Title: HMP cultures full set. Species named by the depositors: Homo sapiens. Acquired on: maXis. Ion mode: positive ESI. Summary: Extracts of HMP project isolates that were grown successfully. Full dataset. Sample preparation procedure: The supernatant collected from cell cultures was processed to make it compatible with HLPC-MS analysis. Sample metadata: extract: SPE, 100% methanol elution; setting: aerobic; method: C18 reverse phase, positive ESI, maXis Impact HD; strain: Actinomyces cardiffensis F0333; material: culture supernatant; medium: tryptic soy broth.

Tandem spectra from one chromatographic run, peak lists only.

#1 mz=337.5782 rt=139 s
# large [> 20 %]
143.0705,147.0279,233.0569,244.0549
# small [≤ 20 %]
130.0059,136.0302,171.0583,227.0326,245.0576,261.0443

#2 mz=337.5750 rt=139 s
# large [> 20 %]
143.0690,147.0261,244.0522
# small [≤ 20 %]
130.0047,136.0292,171.0566,227.0305,233.0547,245.0547,261.0417

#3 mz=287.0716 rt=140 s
# large [> 20 %]
116.0287,142.0488,169.0516,186.0745,214.0614
# small [≤ 20 %]
112.0458,120.0378,127.0421,155.0302,215.0635

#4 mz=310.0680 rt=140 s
# large [> 20 %]
104.0130,244.0865
# small [≤ 20 %]
84.0461,120.0367,129.0559,130.0397,147.0616,217.0624,226.0816,245.0659

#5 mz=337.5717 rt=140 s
# large [> 20 %]
130.0037,136.0273,143.0677,147.0256,233.0530,244.0497
# small [≤ 20 %]
84.0101,120.0358,171.0555,227.0288

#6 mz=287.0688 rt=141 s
# large [> 20 %]
116.0273,142.0479,186.0715,214.0593
# small [≤ 20 %]
86.0617,110.0297,112.0442,120.0366,127.0407,215.0621

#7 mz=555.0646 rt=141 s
# large [> 20 %]
244.0475,245.0316,553.1547
# small [≤ 20 %]
120.0356,136.0259,147.0237,183.0859,211.0730,246.0344,283.0505

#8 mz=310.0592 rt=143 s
# large [> 20 %]
104.0098,120.0328,244.0798
# small [≤ 20 %]
84.0435,130.0356,147.0579,217.0558,245.0423,245.0659,245.0794

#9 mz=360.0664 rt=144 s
# large [> 20 %]
104.0094,229.0714,360.0661
# small [≤ 20 %]
86.0580,116.0233,200.0653,201.0322,217.0544,229.0168,230.0732

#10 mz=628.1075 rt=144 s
# large [> 20 %]
415.0718
# small [≤ 20 %]
127.0363,155.0224,186.0541,243.0461,284.0221,416.0749,628.1063

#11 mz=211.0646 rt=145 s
# large [> 20 %]
211.0646
# small [≤ 20 %]
86.0571,98.0170,114.0438,138.0720,153.0064,154.0125,155.0933,183.0791,184.0812

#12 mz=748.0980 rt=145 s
# large [> 20 %]
244.0749,748.0969
# small [≤ 20 %]
147.0551,167.0168,185.0215,217.0522,233.0087,260.9936,488.1110,746.0832

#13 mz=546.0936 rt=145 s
# large [> 20 %]
136.0209,215.0586,233.0415,261.0266,286.0710,376.0499
# small [≤ 20 %]
116.0226,143.0603,268.0672,377.0525

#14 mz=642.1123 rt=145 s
# large [> 20 %]
226.0343,472.0686,473.0710
# small [≤ 20 %]
115.0379,198.0479,245.0220,355.0324,357.0464,525.0750,642.1122

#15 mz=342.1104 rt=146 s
# large [> 20 %]
229.0669,342.1100
# small [≤ 20 %]
86.0563,183.0771,211.0624,230.0695

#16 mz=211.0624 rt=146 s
# large [> 20 %]
211.0627
# small [≤ 20 %]
86.0563,98.0161,114.0418,138.0696,154.0111,155.0924,166.0627,183.0749,184.0793

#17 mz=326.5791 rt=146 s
# large [> 20 %]
86.0556,147.0154,169.0644,185.0905,244.0335
# small [≤ 20 %]
129.9942,197.0499,213.0756,227.0134,310.0924

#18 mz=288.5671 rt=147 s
# large [> 20 %]
86.0556,110.0224,116.0200,178.0621,223.0673,251.0521
# small [≤ 20 %]
111.0246,117.0228,224.0703,252.0550

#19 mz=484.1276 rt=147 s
# large [> 20 %]
127.0320,155.0179,215.0540,272.0547,484.1276
# small [≤ 20 %]
86.0555,185.0905,213.0751,273.0576,385.0966

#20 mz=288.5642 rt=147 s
# large [> 20 %]
86.0549,110.0215,116.0188,178.0602,223.0649,251.0498
# small [≤ 20 %]
111.0234,117.0218,224.0673,252.0519

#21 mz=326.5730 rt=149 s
# large [> 20 %]
86.0545,128.0497,147.0118,185.0873,244.0293
# small [≤ 20 %]
129.9926,169.0614,197.0460,227.0088,310.0857

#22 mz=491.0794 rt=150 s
# large [> 20 %]
136.0130,229.0560
# small [≤ 20 %]
230.0584,235.0432,263.0263

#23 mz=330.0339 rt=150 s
# large [> 20 %]
120.0238,143.0528,147.9928,171.0369,217.0400,245.0101,268.0520
# small [≤ 20 %]
102.0054,141.0382,227.0050

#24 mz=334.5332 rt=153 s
# large [> 20 %]
86.0500,201.0304,212.0052,229.0496
# small [≤ 20 %]
110.0148,116.0123,141.0353,156.0279,167.0038,184.0198

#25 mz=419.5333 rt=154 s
# large [> 20 %]
155.0060,217.0311,230.0056,337.0678,365.0491
# small [≤ 20 %]
183.0620,212.9866,231.0076,245.0139,399.0185

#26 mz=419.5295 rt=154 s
# large [> 20 %]
230.0034,337.0641,365.0466
# small [≤ 20 %]
155.0044,183.0600,212.9850,217.0283,231.0065,245.0118,399.0149

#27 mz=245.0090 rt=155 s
# large [> 20 %]
120.0171,153.9948,245.0094
# small [≤ 20 %]
98.0063,121.0206,152.9877,154.9974,172.0264,217.0281

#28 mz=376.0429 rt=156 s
# large [> 20 %]
120.0175,229.0428,376.0430
# small [≤ 20 %]
86.0472,217.0269,230.0460,245.0097

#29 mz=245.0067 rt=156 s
# large [> 20 %]
120.0160,153.9941,245.0070
# small [≤ 20 %]
98.0048,121.0188,152.9857,154.9929,172.0252,217.0252

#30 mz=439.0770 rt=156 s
# large [> 20 %]
86.0465,116.0077,183.0567,211.0382,229.0409,324.0690,326.0476,439.0775
# small [≤ 20 %]
213.0531,325.0721

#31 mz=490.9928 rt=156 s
# large [> 20 %]
103.9953,116.0073,120.0159,217.0254,228.9856,229.0407,263.0088,360.0157,375.9851,490.9926

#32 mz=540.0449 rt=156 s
# large [> 20 %]
86.0464,200.0387,215.0312,228.0196
# small [≤ 20 %]
141.0287,155.0378,183.0566,211.0393,216.0338,316.0312

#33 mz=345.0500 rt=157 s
# large [> 20 %]
86.0464,110.0105,116.0073,178.0421,223.0429,229.0397,251.0244
# small [≤ 20 %]
165.9756,234.0071,252.0258

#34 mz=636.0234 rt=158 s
# large [> 20 %]
120.0152,136.0027,233.0105,260.9918,375.9996,377.0019
# small [≤ 20 %]
116.0069,233.0470,278.9940,358.0343

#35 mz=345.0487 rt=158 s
# large [> 20 %]
86.0457,110.0099,116.0068,165.9743,178.0418,223.0421,229.0384,251.0238
# small [≤ 20 %]
234.0044,252.0261

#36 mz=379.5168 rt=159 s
# large [> 20 %]
101.9968,118.0206,120.0141,143.0411,171.0235,217.0219,226.9863,245.0033,268.0284,344.0085

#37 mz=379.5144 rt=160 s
# large [> 20 %]
86.0441,101.9964,118.0197,143.0412,171.0219,217.0200,226.9854,245.0025,268.0282,344.0059

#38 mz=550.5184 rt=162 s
# large [> 20 %]
136.0027,229.9970
# small [≤ 20 %]
154.9999,183.0551,217.0230,230.9985,235.0252,263.0073,337.0549,365.0367

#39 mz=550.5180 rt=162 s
# large [> 20 %]
136.0028,229.9966
# small [≤ 20 %]
154.9997,183.0550,217.0225,230.9989,235.0246,245.0049,337.0544,365.0362

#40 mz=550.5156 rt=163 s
# large [> 20 %]
136.0022,229.9955
# small [≤ 20 %]
154.9992,183.0535,212.9776,217.0217,230.9969,235.0240,337.0526,365.0340

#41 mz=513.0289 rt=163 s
# large [> 20 %]
171.0598,244.9884
# small [≤ 20 %]
86.0455,120.0138,199.0410,217.0221,226.9869,245.9904,342.0070,455.0365

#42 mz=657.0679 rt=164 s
# large [> 20 %]
263.0051,360.0103,361.0122
# small [≤ 20 %]
171.0593,199.0407,264.0081,459.0281,657.0663

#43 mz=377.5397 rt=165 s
# large [> 20 %]
169.0454,197.0261,229.0373,263.0053,296.0465,360.0114
# small [≤ 20 %]
170.0486,198.0275,217.0211,367.0891

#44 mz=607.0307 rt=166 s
# large [> 20 %]
229.9962
# small [≤ 20 %]
136.0025,154.9997,183.0539,185.0684,212.9764,213.0513,217.0231,230.9996,365.0341

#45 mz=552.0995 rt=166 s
# large [> 20 %]
183.0539,211.0358,229.0378,324.0649,552.0998
# small [≤ 20 %]
86.0457,230.0407,325.0681,342.0670,439.0721

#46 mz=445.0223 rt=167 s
# large [> 20 %]
136.0025,217.0224,229.0382,235.0247,245.0039,383.0370,399.0039
# small [≤ 20 %]
127.0178,154.9996,263.0063

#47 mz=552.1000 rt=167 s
# large [> 20 %]
183.0541,211.0361,229.0379,324.0649,552.0995
# small [≤ 20 %]
86.0452,230.0403,342.0674,439.0733

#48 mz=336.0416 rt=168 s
# large [> 20 %]
86.0453,120.0152,132.0305,171.0607,183.0361
# small [≤ 20 %]
98.0038,125.9858,195.0113,199.0413,296.0471

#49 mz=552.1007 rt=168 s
# large [> 20 %]
183.0546,211.0368,229.0379,324.0677,552.0992
# small [≤ 20 %]
86.0452,229.9966,230.0402,326.0428,439.0712

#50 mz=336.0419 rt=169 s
# large [> 20 %]
86.0456,120.0147,132.0299,171.0601,183.0362
# small [≤ 20 %]
98.0049,199.0420,217.0245,296.0506,314.0276

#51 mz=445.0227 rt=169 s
# large [> 20 %]
136.0023,154.9989,217.0220,229.0380,235.0249,383.0373,399.0015
# small [≤ 20 %]
86.0462,245.0012,263.0069

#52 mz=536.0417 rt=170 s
# large [> 20 %]
229.0373,326.0443
# small [≤ 20 %]
86.0459,116.0070,308.0058,327.0475

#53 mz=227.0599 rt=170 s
# large [> 20 %]
86.0457,227.0592
# small [≤ 20 %]
87.0496,114.0284,154.0803,171.0258,180.9893,182.0600,183.0588,199.0756

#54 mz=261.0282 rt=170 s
# large [> 20 %]
86.0462,120.0148,261.0283
# small [≤ 20 %]
105.0127,114.0286,121.0168,132.0095,188.0459,216.0272,233.0462

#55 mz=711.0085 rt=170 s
# large [> 20 %]
86.0462,120.0158,165.9745,229.0416,323.0104,330.9959,428.0013,429.0020,673.0012,698.0397

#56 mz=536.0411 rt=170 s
# large [> 20 %]
229.0380,326.0442
# small [≤ 20 %]
86.0460,116.0076,183.0177,215.0298,244.0064,308.0052,327.0469

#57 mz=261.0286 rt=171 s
# large [> 20 %]
86.0466,120.0145,188.0471,233.0485,261.0275
# small [≤ 20 %]
105.0128,112.9716,114.0290,132.0071,216.0279

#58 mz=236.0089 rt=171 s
# large [> 20 %]
120.0151,165.9993
# small [≤ 20 %]
121.0187,130.9792

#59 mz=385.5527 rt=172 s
# large [> 20 %]
86.0460,120.0152,132.0302,171.0597,184.0437,199.0428,342.0101
# small [≤ 20 %]
169.0463,197.0280,279.0309

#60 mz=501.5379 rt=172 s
# large [> 20 %]
86.0456,136.0025,155.0005,185.0715,213.0496,229.0394,263.0060,383.0378,399.0027
# small [≤ 20 %]
120.0153

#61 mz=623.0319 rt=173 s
# large [> 20 %]
229.0393,281.0093
# small [≤ 20 %]
156.0196,211.9954,230.0406,308.9914,394.9964,440.0317,606.0137,607.0163

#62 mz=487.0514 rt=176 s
# large [> 20 %]
132.0104,188.0472,215.0297,245.0423,273.0246,374.0227,487.0526
# small [≤ 20 %]
189.0501,229.0188,375.0243

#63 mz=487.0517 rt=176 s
# large [> 20 %]
132.0104,188.0475,215.0304,245.0420,273.0256,374.0231,487.0527
# small [≤ 20 %]
116.0073,216.0330,375.0276

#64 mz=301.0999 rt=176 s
# large [> 20 %]
84.0313,129.0320,130.0164,147.0359,301.0998
# small [≤ 20 %]
144.0079,186.0558,238.0915,283.0940,284.0809

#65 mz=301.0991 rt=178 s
# large [> 20 %]
84.0315,116.0063,129.0332,147.0349,183.9809,301.0964
# small [≤ 20 %]
84.0153,87.0139,130.0163,175.0216

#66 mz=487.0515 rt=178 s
# large [> 20 %]
86.0461,116.0071,120.0162,132.0104,188.0472,215.0313,229.0383,273.0245,374.0251,487.0571

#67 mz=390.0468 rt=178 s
# large [> 20 %]
132.0100,188.0477,245.0422,273.0237,277.0166,390.0468
# small [≤ 20 %]
120.0160,129.9969,189.0517,278.0190

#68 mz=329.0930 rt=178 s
# large [> 20 %]
329.0918
# small [≤ 20 %]
86.0451,115.0226,116.0070,130.0265,158.0097,175.0289,270.0800,302.9983,312.0743

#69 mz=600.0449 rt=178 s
# large [> 20 %]
229.0392,243.9750,263.0071,360.0158
# small [≤ 20 %]
120.0151,188.0121,213.0509,245.0146,342.9977,361.0193

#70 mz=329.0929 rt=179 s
# large [> 20 %]
116.0066,302.9958,329.0913
# small [≤ 20 %]
86.0464,105.9912,158.0107,175.0283,183.0564,235.9494,312.0746

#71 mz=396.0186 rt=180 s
# large [> 20 %]
154.0426,194.0185,223.0325,269.0175,278.9937,396.0162
# small [≤ 20 %]
139.9965,195.0524,251.0167,350.0367

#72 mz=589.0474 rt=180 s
# large [> 20 %]
150.9711,219.0030,229.0409,236.0210,264.0038,326.0466
# small [≤ 20 %]
151.9547,162.9669,237.0057,327.0494

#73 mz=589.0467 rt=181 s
# large [> 20 %]
150.9717,219.0031,229.0411,236.0213,326.0473
# small [≤ 20 %]
133.9527,151.9563,162.9667,264.0026,327.0497

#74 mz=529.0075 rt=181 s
# large [> 20 %]
129.9955,227.0047,229.0415,254.9861,282.9689
# small [≤ 20 %]
130.9986,228.0075,255.9901,283.9725,379.9734

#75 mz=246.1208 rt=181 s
# large [> 20 %]
246.1202
# small [≤ 20 %]
91.0136,102.0311,106.0313,118.0020,120.0198,153.9919,199.0600,202.1163,205.1951

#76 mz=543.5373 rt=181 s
# large [> 20 %]
116.0080,119.9920,229.0424,233.0242
# small [≤ 20 %]
183.0566,217.0022,217.0223,244.9836,254.9859,391.9821

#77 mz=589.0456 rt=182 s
# large [> 20 %]
236.0221,264.0036,326.0469,327.0515
# small [≤ 20 %]
86.0458,150.9714,162.9671,215.0310,219.0028,229.0419

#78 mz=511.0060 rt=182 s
# large [> 20 %]
129.9958,227.0048,254.9882,282.9691
# small [≤ 20 %]
116.0063,157.9774,215.0294,229.0378,255.9837,379.9723

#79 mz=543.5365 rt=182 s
# large [> 20 %]
116.0076,119.9907,229.0405,233.0229
# small [≤ 20 %]
86.0461,117.0115,120.0184,244.9839,254.9806,367.0260

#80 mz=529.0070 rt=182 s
# large [> 20 %]
86.0475,129.9958,227.0056,229.0416,254.9853,282.9684
# small [≤ 20 %]
127.0188,155.0055,230.0468,379.9742

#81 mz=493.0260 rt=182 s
# large [> 20 %]
194.0199,223.0331,278.9962,348.0218,376.0023,447.0414,493.0247
# small [≤ 20 %]
195.0226,269.0167,279.9988

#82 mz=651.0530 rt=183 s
# large [> 20 %]
244.0078
# small [≤ 20 %]
129.9830,147.0004,245.0123,309.0281,408.0509

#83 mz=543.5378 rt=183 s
# large [> 20 %]
116.0078,229.0413,233.0248
# small [≤ 20 %]
86.0459,119.9904,120.0129,183.0543,207.0074,215.0315,216.9982

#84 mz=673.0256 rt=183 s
# large [> 20 %]
360.0166,473.0448,474.0475,545.0267,673.0245
# small [≤ 20 %]
120.0155,229.0385,244.0068,326.0454,628.0281

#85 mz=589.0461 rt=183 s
# large [> 20 %]
86.0471,150.9738,162.9691,215.0342,218.9982,229.0397,236.0230,264.0013,326.0471
# small [≤ 20 %]
230.0004

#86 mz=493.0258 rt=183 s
# large [> 20 %]
194.0200,223.0331,269.0182,278.9969,348.0216,376.0025,493.0263
# small [≤ 20 %]
215.0306,251.0148,447.0423

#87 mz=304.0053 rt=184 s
# large [> 20 %]
117.0039,170.9774,172.9747,188.0488,192.0034,229.9666,234.0349,286.0035,304.0031
# small [≤ 20 %]
163.9554

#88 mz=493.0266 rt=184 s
# large [> 20 %]
194.0192,215.0325,223.0323,278.9977,376.0029
# small [≤ 20 %]
251.0128,280.0005,348.0249,447.0400,493.0247

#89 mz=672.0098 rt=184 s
# large [> 20 %]
229.0392,251.9359,263.0093,318.9837,326.0482,360.0213,443.9748,473.0466
# small [≤ 20 %]
120.0173,346.9663

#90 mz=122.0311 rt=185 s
# large [> 20 %]
105.0119,122.0325
# small [≤ 20 %]
106.0146

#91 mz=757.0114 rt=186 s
# large [> 20 %]
344.0149
# small [≤ 20 %]
199.0082,217.0251,226.9902,267.0055,326.0518,345.0163,360.0183,361.0215,588.0140

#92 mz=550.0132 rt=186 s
# large [> 20 %]
120.0171,136.0037,155.0015,183.0583,215.0313,229.0419,230.0007,337.0575,358.9875,365.0444

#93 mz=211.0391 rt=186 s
# large [> 20 %]
164.0216,182.0270,211.0397
# small [≤ 20 %]
80.0047,86.0455,93.0071,114.0263,136.0448,138.0555,203.2469

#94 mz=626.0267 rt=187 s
# large [> 20 %]
177.9712,183.0573,205.9529,211.0382,273.0010,300.9829,326.0503,397.9921
# small [≤ 20 %]
159.9691,274.0041

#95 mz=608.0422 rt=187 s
# large [> 20 %]
86.0488,137.9468,211.0398,215.0348,229.0457,230.0005,250.9811,262.9761,336.0293,364.0129

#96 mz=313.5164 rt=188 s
# large [> 20 %]
86.0465,116.0085,159.9686,177.9715,205.9535,273.0020,300.9816
# small [≤ 20 %]
187.9492,274.0016,301.9865

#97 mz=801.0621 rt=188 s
# large [> 20 %]
263.0106,360.0175
# small [≤ 20 %]
183.0584,195.0177,229.9998,308.0411,361.0194,409.0456,620.0359,638.0450

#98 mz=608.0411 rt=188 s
# large [> 20 %]
86.0453,154.9969,173.9649,215.0317,229.0436,229.9988,230.0443,259.0282,326.0420,336.0261

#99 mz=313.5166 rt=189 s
# large [> 20 %]
116.0081,177.9716,205.9536,273.0008,300.9840
# small [≤ 20 %]
86.0478,159.9701,178.9745,187.9478,274.0037

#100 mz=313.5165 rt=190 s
# large [> 20 %]
86.0472,116.0086,177.9719,205.9542,273.0001,300.9820
# small [≤ 20 %]
159.9671,183.0623,187.9559,301.9848

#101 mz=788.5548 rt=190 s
# large [> 20 %]
263.0130,360.0169
# small [≤ 20 %]
229.0402,264.0129,282.9931,326.0445,361.0214,380.0002,496.0636,779.0613

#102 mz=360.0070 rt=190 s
# large [> 20 %]
102.9813,258.0220,270.0188,282.0122,300.0149,314.0230,360.0065
# small [≤ 20 %]
156.0024,167.9965,296.0211

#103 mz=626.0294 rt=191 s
# large [> 20 %]
177.9718,183.0571,205.9538,211.0409,229.0431,273.0025,300.9847,326.0494,397.9899,511.0166

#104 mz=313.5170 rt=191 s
# large [> 20 %]
90.0030,116.0089,159.9651,177.9730,200.0643,205.9541,273.0028,274.0004,300.9767
# small [≤ 20 %]
148.9882

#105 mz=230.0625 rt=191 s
# large [> 20 %]
86.0472,99.0255,132.0335
# small [≤ 20 %]
181.0139,184.0786,230.0654

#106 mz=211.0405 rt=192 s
# large [> 20 %]
211.0396
# small [≤ 20 %]
84.0359,86.0486,123.0288,140.0766,153.9992,168.0537,183.0501,185.9306,189.9065

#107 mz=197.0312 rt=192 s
# large [> 20 %]
197.0300
# small [≤ 20 %]
91.0033,115.8935,121.0381,124.0464,136.9718,139.0382,154.0011,180.0165,181.0668

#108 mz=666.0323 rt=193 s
# large [> 20 %]
180.0126,251.0530,279.0361,307.0173,326.0491,404.0232,666.0359
# small [≤ 20 %]
229.0431,308.0186,360.0182

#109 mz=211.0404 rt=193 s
# large [> 20 %]
211.0396
# small [≤ 20 %]
86.0475,114.0340,138.0591,143.9197,153.9955,156.0796,183.0577,185.0267,199.7852

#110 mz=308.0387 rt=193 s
# large [> 20 %]
136.0063,164.9722,181.9896
# small [≤ 20 %]
86.0471,118.9868,137.0082,150.0193,165.0027,172.9322,197.9915

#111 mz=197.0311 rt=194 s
# large [> 20 %]
169.0480,197.0313
# small [≤ 20 %]
98.0083,127.0204,141.0664,153.9961,160.9103,169.0139,177.9042,179.0503

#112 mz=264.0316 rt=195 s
# large [> 20 %]
120.0176,166.0029
# small [≤ 20 %]
99.0260,121.0221,148.9858,167.0065

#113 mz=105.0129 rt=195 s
# large [> 20 %]
79.0080,105.0128
# small [≤ 20 %]
89.9679,102.9983

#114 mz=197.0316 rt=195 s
# large [> 20 %]
197.0291
# small [≤ 20 %]
113.8827,124.0471,139.9984,153.9946,155.0028,169.0490,174.8792,179.0534,181.0736

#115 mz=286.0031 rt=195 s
# large [> 20 %]
286.0039
# small [≤ 20 %]
87.0442,170.9227,184.9688,187.9751,200.0485,230.9625,233.0187,251.0307,265.0274

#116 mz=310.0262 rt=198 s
# large [> 20 %]
310.0263
# small [≤ 20 %]
84.0337,136.0401,164.9848,165.0157,167.0054,191.9805,193.0051,264.0349,265.0437

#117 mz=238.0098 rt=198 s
# large [> 20 %]
238.0116
# small [≤ 20 %]
172.0442,177.9675,191.9883,195.9899,205.9928,208.9850,211.0411,214.9204,222.9935

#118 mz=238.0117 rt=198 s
# large [> 20 %]
238.0118
# small [≤ 20 %]
95.0324,110.0371,160.9718,177.9151,179.0136,191.0608,192.9983,205.9700,206.0028
